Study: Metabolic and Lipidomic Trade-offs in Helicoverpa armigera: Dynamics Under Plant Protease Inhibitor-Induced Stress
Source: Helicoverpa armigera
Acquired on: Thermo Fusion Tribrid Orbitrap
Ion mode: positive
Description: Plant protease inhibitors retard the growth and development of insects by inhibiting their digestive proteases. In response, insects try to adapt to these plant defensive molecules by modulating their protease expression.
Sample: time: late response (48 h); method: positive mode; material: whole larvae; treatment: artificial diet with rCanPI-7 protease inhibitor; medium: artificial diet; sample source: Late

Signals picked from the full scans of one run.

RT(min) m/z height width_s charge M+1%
7.19 697.532 9.6e4 26 1 47
7.19 297.256 9.6e4 13 - -
7.19 273.219 9.3e4 13 - -
7.19 719.514 6.8e4 7 - -
7.19 245.225 6.4e4 15 - -
7.19 233.188 4.6e4 13 - -
7.22 796.544 1.1e6 17 1 46
7.22 406.326 8.8e5 93 1 25
7.22 271.240 5.2e5 15 1 29
7.22 299.271 4.7e5 13 1 26
7.22 624.479 4.7e5 28 - -
7.22 818.526 4.5e5 7 1 44
7.22 638.495 3.7e5 39 1 48
7.22 525.295 3.4e5 11 1 28
7.22 275.235 2.7e5 15 - -
7.22 617.472 2.6e5 13 1 39
7.22 558.433 2.6e5 11 1 25
7.22 269.224 2.2e5 13 - -
7.22 966.624 2.2e5 7 1 63
7.22 577.479 2.0e5 28 1 42
7.22 699.488 2.0e5 9 1 41
7.22 310.308 1.8e5 17 1 34
7.22 855.642 1.6e5 9 1 60
7.22 289.251 1.5e5 11 - -
7.22 313.287 1.4e5 11 - -
7.22 701.504 1.4e5 11 - -
7.22 357.326 1.3e5 13 - -
7.22 761.513 1.3e5 7 1 50
7.22 633.466 1.3e5 13 1 46
7.22 971.580 1.3e5 6 1 81
7.22 229.193 1.2e5 11 - -
7.22 593.474 1.2e5 35 - -
7.22 593.282 1.1e5 7 - -
7.22 816.512 1.1e5 24 1 52
7.22 255.209 1.1e5 13 - -
7.22 804.548 1.1e5 28 - -
7.22 231.209 1.0e5 11 - -
7.22 745.529 1.0e5 11 - -
7.22 661.269 9.5e4 9 - -
7.22 693.501 9.3e4 13 - -
